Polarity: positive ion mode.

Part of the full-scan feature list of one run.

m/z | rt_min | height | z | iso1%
158.963 | 0.64 | 6.5e1 | - | -
109.999 | 0.70 | 7.6e2 | - | -
639.880 | 0.70 | 2.0e2 | - | -
268.949 | 0.70 | 1.4e2 | - | -
642.873 | 0.70 | 1.3e2 | - | -
413.878 | 0.70 | 1.3e2 | - | -
128.020 | 0.70 | 1.3e2 | - | -
151.035 | 0.70 | 1.1e2 | - | -
670.835 | 0.70 | 8.2e1 | - | -
223.986 | 0.71 | 4.4e2 | - | -
182.961 | 0.71 | 3.7e2 | - | -
200.972 | 0.71 | 2.8e2 | - | -
111.009 | 0.71 | 2.6e2 | - | -
112.006 | 0.71 | 2.6e2 | - | -
640.877 | 0.71 | 2.3e2 | - | -
638.876 | 0.71 | 2.0e2 | - | -
225.989 | 0.71 | 1.7e2 | - | -
382.927 | 0.71 | 1.7e2 | - | -
641.878 | 0.71 | 1.7e2 | - | -
224.991 | 0.71 | 1.6e2 | - | -
213.916 | 0.71 | 1.4e2 | - | -
183.964 | 0.71 | 1.3e2 | - | -
383.929 | 0.71 | 1.1e2 | - | -
202.971 | 0.71 | 1.1e2 | - | -
201.975 | 0.71 | 9.8e1 | - | -
526.897 | 0.71 | 6.8e1 | - | -
270.947 | 0.71 | 6.8e1 | - | -
524.901 | 0.71 | 5.9e1 | - | -
415.874 | 0.71 | 5.8e1 | - | -
114.988 | 0.72 | 1.4e2 | - | -
254.943 | 0.72 | 1.3e2 | - | -
184.961 | 0.72 | 1.2e2 | 1 | 19
100.025 | 0.72 | 5.4e1 | 1 | 10
140.962 | 0.73 | 1.3e2 | - | -
255.944 | 0.73 | 6.8e1 | - | -
112.969 | 0.73 | 5.2e1 | - | -
320.864 | 0.75 | 4.8e2 | - | -
862.588 | 0.77 | 1.0e2 | - | -
948.557 | 0.77 | 1.0e2 | - | -
390.944 | 0.77 | 5.9e1 | - | -
